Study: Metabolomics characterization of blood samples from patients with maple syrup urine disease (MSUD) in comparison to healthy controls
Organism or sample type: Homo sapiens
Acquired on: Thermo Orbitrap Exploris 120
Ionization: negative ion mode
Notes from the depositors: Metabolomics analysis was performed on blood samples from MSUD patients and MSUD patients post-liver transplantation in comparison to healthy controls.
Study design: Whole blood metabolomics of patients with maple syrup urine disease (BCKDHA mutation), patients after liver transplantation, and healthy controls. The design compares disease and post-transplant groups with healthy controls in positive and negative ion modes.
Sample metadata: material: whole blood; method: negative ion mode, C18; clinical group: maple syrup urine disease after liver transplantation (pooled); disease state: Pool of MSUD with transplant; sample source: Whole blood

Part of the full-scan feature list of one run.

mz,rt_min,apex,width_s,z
66.2382,0.43,2.4e5,2,-
594.9899,0.43,2.3e5,2,-
374.9426,0.43,2.1e5,2,-
459.0659,0.43,1.8e5,1,-
305.0627,0.43,1.7e5,2,-
156.9447,0.43,1.6e5,2,-
289.0679,0.43,1.4e5,2,-
422.0875,0.43,1.3e5,2,-
540.9770,0.43,1.3e5,1,-
67.2167,0.43,1.1e5,2,-
99.9257,0.43,1.1e5,2,-
267.9003,0.43,1.0e5,1,-
574.9374,0.43,9.2e4,1,-
678.0387,0.43,7.9e4,2,-
122.9854,0.43,7.2e4,2,-
273.0729,0.43,7.0e4,3,-
642.8952,0.43,6.9e4,2,-
512.9006,0.43,6.7e4,1,-
271.0572,0.43,6.1e4,2,-
202.9496,0.43,6.0e4,2,-
687.9972,0.43,5.5e5,2,1
345.0028,0.43,4.1e5,3,-
612.9626,0.43,3.8e5,2,-
678.9849,0.43,3.6e5,2,-
380.0154,0.43,3.2e5,2,1
304.0788,0.43,2.7e5,2,-
290.9449,0.43,2.1e5,2,-
306.9607,0.43,2.1e5,2,-
477.0764,0.43,1.8e5,1,-
360.9707,0.43,1.8e5,2,-
285.9107,0.43,1.7e5,2,-
879.9193,0.43,1.5e5,2,-
418.0298,0.43,1.2e5,1,-
282.9167,0.43,1.0e5,2,-
84.7476,0.43,1.0e5,2,-
211.0014,0.43,9.6e4,2,-
953.9548,0.43,8.5e4,2,-
396.9944,0.43,8.3e4,2,-
360.9982,0.43,7.9e4,2,-
379.0502,0.43,7.5e4,2,-
669.0268,0.43,6.5e4,2,-
148.9646,0.43,6.4e4,2,-
183.9960,0.43,5.9e4,2,-
211.9876,0.43,5.9e4,2,-
171.0299,0.43,5.3e4,10,-
92.0128,0.43,5.2e4,3,-
196.8854,0.44,3.2e5,2,-
686.9993,0.44,2.6e5,2,-
697.0093,0.44,2.5e5,2,-
631.0796,0.44,2.4e5,2,-
241.0119,0.44,1.3e5,2,-
372.9849,0.44,1.3e5,2,-
696.0113,0.44,9.9e4,2,-
639.0939,0.44,8.8e4,2,-
126.9493,0.44,8.3e4,1,-
144.9599,0.44,8.0e4,2,-
288.9872,0.44,7.8e4,2,-
196.9761,0.44,6.4e4,1,-
232.9395,0.44,4.8e5,2,-
640.0916,0.44,2.3e5,2,1
524.9822,0.44,2.0e5,2,-
244.9395,0.44,1.5e5,1,-
393.0074,0.44,1.4e5,2,-
100.9336,0.44,1.1e5,2,-
270.9200,0.44,1.1e5,2,-
389.9533,0.44,9.2e4,2,-
182.9969,0.44,5.7e4,1,-
88.9880,0.45,6.5e5,2,-
354.0613,0.45,5.8e5,2,1
112.9373,0.45,5.0e5,2,-
436.9561,0.45,3.8e5,2,-
369.8939,0.45,3.5e5,1,-
445.9684,0.45,2.8e5,1,-
579.0271,0.45,2.6e5,2,-
215.9367,0.45,2.5e5,2,-
275.0885,0.45,2.3e5,2,-
295.8937,0.45,2.1e5,1,-
247.0572,0.45,1.6e5,2,-
444.9705,0.45,1.4e5,2,-
359.0401,0.45,1.1e5,2,-
200.9497,0.45,9.7e4,2,-
353.8992,0.45,8.7e4,1,-
361.9219,0.45,8.7e4,1,-
320.9593,0.45,7.6e4,1,-
463.9537,0.45,7.3e4,1,-
116.0070,0.45,6.5e4,2,-
98.9646,0.45,5.8e4,2,-
426.9978,0.45,5.7e4,1,-
152.9863,0.45,5.5e4,2,-
275.8166,0.45,5.4e4,1,-
405.9482,0.45,4.3e5,2,-
318.5118,0.45,3.0e5,2,-
287.9216,0.45,2.8e5,2,-
98.9559,0.45,2.5e5,2,-
171.0063,0.45,2.4e5,1,-
479.9487,0.45,2.2e5,1,-
385.8712,0.45,1.9e5,1,-
210.0285,0.45,1.9e5,2,-
171.9105,0.45,1.1e5,2,-
482.9612,0.45,9.9e4,2,-
103.0037,0.45,9.9e4,2,-
452.9609,0.45,9.5e4,2,-
417.9484,0.45,9.2e4,1,-
499.0285,0.45,9.1e4,2,-
345.9635,0.45,8.2e4,1,-
311.8709,0.45,8.0e4,1,-
608.0309,0.45,5.9e4,1,-
517.9989,0.46,4.9e5,1,1
326.9795,0.46,4.8e5,1,-
331.9479,0.46,4.8e5,1,-
356.9909,0.46,3.2e5,2,-
343.9477,0.46,3.1e5,1,-
284.9687,0.46,3.0e5,1,-
517.0013,0.46,2.1e5,1,-
423.0226,0.46,2.1e5,1,-
289.9957,0.46,1.2e5,1,-
494.9714,0.46,1.2e5,1,-
227.9368,0.46,1.1e5,1,-
359.0045,0.46,8.3e4,2,-
112.0153,0.46,7.6e4,20,-
97.9595,0.46,4.9e4,2,-
356.9993,0.46,6.4e5,1,-
444.9800,0.46,5.0e5,1,-
429.0205,0.46,4.6e5,1,-
157.8626,0.46,4.0e5,1,-
436.9658,0.46,3.0e5,1,-
319.0437,0.46,2.6e5,2,-
427.0073,0.46,2.6e5,1,-
284.9783,0.46,1.9e5,1,-
638.0308,0.46,1.9e5,1,-
446.9748,0.46,1.7e5,1,-
447.0311,0.46,1.5e5,1,-
417.0205,0.46,1.1e5,1,-
610.1131,0.46,5.7e4,1,-
171.0064,0.47,6.0e5,1,-
352.9968,0.47,5.4e5,2,-
315.0124,0.47,5.2e5,1,-
389.0602,0.47,5.1e5,1,-
160.0251,0.47,4.8e5,1,-
138.8901,0.47,4.3e5,1,-
140.0118,0.47,4.3e5,1,-
197.8950,0.47,3.7e5,1,-
431.0710,0.47,3.2e5,1,-
300.0490,0.47,3.0e5,1,-
98.9738,0.47,2.6e5,1,-
363.0334,0.47,2.4e5,1,-
361.0177,0.47,2.3e5,1,-
358.9479,0.47,2.2e5,1,-
321.0230,0.47,2.1e5,1,-
85.0295,0.47,2.1e5,2,-
149.0092,0.47,1.9e5,1,-
317.0280,0.47,1.8e5,1,-
521.1026,0.47,1.4e5,1,-
289.0330,0.47,1.3e5,2,-
479.0921,0.47,1.1e5,2,-
210.9313,0.47,1.0e5,1,-
198.8933,0.47,8.8e4,1,-
205.0353,0.47,8.7e4,1,-
176.0023,0.47,8.2e4,1,-
172.8320,0.47,5.9e5,1,-
161.0455,0.47,5.7e5,1,-
102.0560,0.47,5.2e5,1,-
71.0138,0.47,5.0e5,3,-
226.9494,0.47,4.5e5,1,-
217.0829,0.47,4.4e5,1,-
286.9340,0.47,3.4e5,1,-
233.0779,0.47,3.4e5,2,-
247.0936,0.47,3.2e5,1,-
75.0087,0.47,3.1e5,2,-
131.0350,0.47,2.3e5,1,-
260.0889,0.47,1.3e5,1,-
258.0385,0.47,1.0e5,1,-
98.9668,0.47,9.4e4,1,-
167.9973,0.47,7.2e4,1,-
369.9828,0.47,5.7e5,1,-
219.9784,0.47,4.6e5,1,-
354.9938,0.47,4.0e5,2,-
189.9888,0.47,3.7e5,1,-
384.9592,0.47,3.3e5,3,-
112.8971,0.48,6.3e5,1,-
150.8866,0.48,5.6e5,1,-
346.8407,0.48,6.6e5,1,-
272.9081,0.48,6.0e5,2,-
426.9402,0.48,5.9e5,2,-
266.8347,0.48,5.7e5,1,-
274.9053,0.48,4.9e5,1,-
500.8738,0.48,4.6e5,1,-
368.9848,0.48,4.0e5,2,-
181.9660,0.48,3.9e5,1,-
282.8087,0.48,3.8e5,2,-
156.0279,0.49,7.2e5,1,-
298.9498,0.49,6.9e5,1,-
290.8793,0.49,6.6e5,1,-
408.9676,0.49,6.4e5,1,-
198.9756,0.49,6.3e5,1,-
484.8362,0.49,6.3e5,1,-
120.9278,0.49,6.2e5,2,-
131.0462,0.49,6.1e5,2,-
280.9786,0.49,5.7e5,1,-
486.8334,0.49,5.7e5,1,-
306.8533,0.49,5.2e5,1,-
282.9369,0.49,4.9e5,1,-
206.0104,0.49,4.9e5,1,-
227.1013,0.49,4.7e5,1,-
213.0857,0.49,4.6e5,1,-
522.9193,0.49,4.4e5,1,-
568.8367,0.49,4.2e5,1,-
506.9450,0.49,4.1e5,1,-
300.9083,0.49,3.9e5,1,-
404.8304,0.49,3.9e5,1,-
454.8857,0.49,3.4e5,1,-
550.8652,0.49,3.4e5,1,-
197.9399,0.49,3.2e5,2,-
502.8073,0.49,3.1e5,1,-
380.9530,0.49,3.0e5,1,-
390.8539,0.49,3.0e5,2,-
374.8408,0.49,2.7e5,1,-
538.8939,0.49,2.4e5,1,-
189.0054,0.49,2.4e5,2,-
524.9167,0.49,2.2e5,1,-
466.9621,0.49,2.2e5,1,-
565.0479,0.49,1.8e5,2,-
494.9041,0.49,6.7e5,1,-
450.9829,0.49,6.7e5,1,-
436.9062,0.49,6.0e5,1,-
630.9023,0.49,5.8e5,1,-
478.8912,0.49,5.7e5,1,-
566.8390,0.49,5.0e5,1,-
186.0174,0.49,4.9e5,1,-
688.8604,0.49,4.7e5,1,-
548.8989,0.49,4.7e5,1,-
230.9234,0.49,4.6e5,2,-
428.8749,0.49,4.3e5,1,-
314.8849,0.49,4.3e5,2,-
148.9801,0.49,4.2e5,1,-
452.9198,0.49,4.2e5,1,-
524.8546,0.49,4.1e5,1,-
696.9313,0.49,4.1e5,1,-
202.0123,0.49,3.8e5,1,-
672.8865,0.49,3.8e5,1,-
608.8548,0.49,3.8e5,1,-
576.8680,0.49,3.7e5,1,-
562.9395,0.49,3.6e5,1,-
324.9536,0.49,3.6e5,1,-
526.8524,0.49,3.4e5,1,-
390.9428,0.49,2.9e5,1,-
340.9273,0.49,2.9e5,1,-
592.8419,0.49,2.8e5,1,-
496.8625,0.49,2.8e5,1,-
308.9397,0.49,2.7e5,1,-
382.9113,0.49,2.6e5,1,-
604.9219,0.49,2.6e5,1,-
172.0018,0.49,2.6e5,1,-
232.9208,0.49,1.4e5,2,-
128.9595,0.50,7.1e5,2,-
213.0493,0.50,5.7e5,1,-
478.9828,0.50,4.9e5,1,-
240.9522,0.50,4.8e5,2,-
381.0056,0.50,4.7e5,1,-
164.9541,0.50,4.0e5,2,-
422.9303,0.50,3.8e5,1,-
396.9797,0.50,3.6e5,1,-
188.9995,0.50,3.4e5,1,-
229.0233,0.50,3.0e5,1,-
91.0286,0.50,2.9e5,2,-
284.9786,0.50,2.0e5,1,-
214.0486,0.50,2.0e5,1,-
284.9868,0.50,1.8e5,2,-
342.9370,0.50,1.8e5,1,-
229.0596,0.50,1.4e5,2,-
216.0280,0.50,6.9e5,1,-
218.9944,0.50,4.6e5,1,-
306.0665,0.50,4.2e5,1,-
231.0361,0.50,3.2e5,1,-
203.0204,0.50,2.7e5,2,-
176.0096,0.50,2.5e5,1,-
467.9600,0.50,2.3e5,3,-
256.9661,0.50,2.0e5,2,-
324.0468,0.51,6.6e5,1,-
359.1195,0.51,5.3e5,1,-
725.0124,0.51,5.2e5,1,-
316.0597,0.51,5.0e5,1,-
325.1254,0.51,3.9e5,1,-
693.0647,0.51,3.8e5,1,-
323.0386,0.51,2.6e5,1,-
655.1090,0.51,2.4e5,1,-
268.1039,0.51,2.2e5,1,-
483.9339,0.51,1.5e5,2,-
261.0592,0.51,1.2e5,1,-
271.1035,0.51,5.2e5,1,-
131.0826,0.51,3.9e5,1,-
277.0331,0.51,3.5e5,1,-
85.0295,0.51,3.4e5,1,-
410.9868,0.51,3.0e5,1,-
125.0244,0.51,2.7e5,1,-
604.0698,0.51,2.5e5,1,-
375.0101,0.51,1.7e5,1,-
287.0522,0.51,2.1e5,1,-
220.1191,0.51,2.0e5,1,-
182.8345,0.51,8.1e4,1,-
169.0119,0.52,4.9e5,2,-
72.0172,0.52,3.5e5,1,-
102.0560,0.52,1.9e5,1,-
184.9857,0.52,3.0e5,1,-
581.9003,0.52,1.3e5,1,-
543.9446,0.53,6.8e5,2,-
422.9696,0.53,6.6e5,1,-
429.0581,0.53,6.1e5,1,-
280.4505,0.53,5.8e5,2,2
348.0369,0.53,5.5e5,2,-
155.0656,0.53,4.1e5,1,-
460.9256,0.53,3.9e5,1,-
527.9704,0.53,3.3e5,1,-
349.1253,0.53,3.1e5,1,-
564.9761,0.53,3.1e5,1,-
452.9832,0.53,2.3e5,1,-
212.0208,0.53,1.8e5,1,-
236.0653,0.53,1.7e5,1,-
621.9289,0.53,1.5e5,1,-
191.0197,0.53,1.4e5,3,-
135.0298,0.53,1.4e5,2,-
321.1304,0.53,1.4e5,2,-
118.0159,0.53,1.0e5,19,-
203.9947,0.53,6.4e5,1,-
188.0208,0.53,6.1e5,1,-
272.0888,0.53,5.0e5,2,-
168.0181,0.53,4.9e5,1,-
401.1300,0.53,3.8e5,1,-
531.1264,0.53,3.5e5,1,-
185.0222,0.53,3.4e5,1,-
133.0142,0.53,3.2e5,1,-
214.0236,0.53,3.2e5,1,-
387.1143,0.53,2.6e5,1,-
189.0881,0.53,2.6e5,1,-
293.4859,0.53,2.6e5,1,-
429.0304,0.53,2.5e5,1,-
198.0497,0.53,2.5e5,1,-
205.9918,0.53,2.5e5,1,-
221.0667,0.53,2.4e5,2,-
499.1071,0.53,2.1e5,1,-
124.0153,0.53,1.7e5,1,-
147.0299,0.53,1.5e5,2,-
161.0218,0.53,1.1e5,2,-
130.0510,0.54,6.9e5,1,-
417.9651,0.54,6.4e5,1,-
228.9935,0.54,6.2e5,1,-
381.9883,0.54,5.5e5,1,-
259.0225,0.54,4.8e5,2,-
260.0721,0.54,4.6e5,1,-
196.0591,0.54,4.5e5,1,-
212.0331,0.54,4.5e5,1,-
163.0612,0.54,4.5e5,1,-
404.0144,0.54,4.5e5,1,-
160.0615,0.54,4.3e5,1,-
587.9793,0.54,4.1e5,1,-
235.9737,0.54,4.1e5,2,-
499.9551,0.54,3.8e5,1,-
625.9352,0.54,3.8e5,1,-
277.0509,0.54,3.1e5,2,-
545.9813,0.54,2.9e5,1,-
430.0172,0.54,2.8e5,1,-
521.9370,0.54,2.7e5,1,-
421.9856,0.54,2.3e5,1,-
190.0178,0.54,2.1e5,1,-
264.4738,0.54,2.1e5,1,-
187.9889,0.54,1.7e5,1,-
162.9654,0.54,1.7e5,4,-
220.0826,0.54,4.7e5,4,-
715.8012,0.54,4.2e5,1,-
208.9858,0.54,4.0e5,2,-
209.0667,0.54,3.6e5,1,-
168.0779,0.54,2.8e5,1,-
537.9110,0.54,2.7e5,1,-
152.9366,0.54,2.3e5,2,-
222.0983,0.54,2.1e5,1,-
483.9790,0.54,2.0e5,2,-
173.0932,0.54,1.8e5,1,-
219.0455,0.54,1.4e5,6,-
210.9829,0.54,1.1e5,2,-
243.0622,0.55,6.2e5,2,-
324.1301,0.55,2.5e5,2,-
312.1301,0.55,2.0e5,1,-
274.9581,0.55,1.4e5,5,-
258.9839,0.55,1.3e5,4,-
202.9874,0.55,1.2e5,2,-
294.1195,0.55,1.1e5,3,-
173.0091,0.55,5.1e5,4,-
190.0043,0.55,4.7e5,2,-
217.0031,0.55,3.8e5,9,-
279.0390,0.55,3.7e5,1,-
200.0330,0.55,2.9e5,2,-
248.0235,0.55,2.4e5,1,-
281.0360,0.55,1.7e5,1,-
118.9308,0.56,6.1e5,5,-
174.0303,0.56,4.4e5,2,-
333.0941,0.56,4.0e5,2,-
241.0120,0.56,3.8e5,5,-
360.1300,0.56,3.4e5,1,-
278.0436,0.56,3.0e5,2,-
184.0591,0.56,2.8e5,2,-
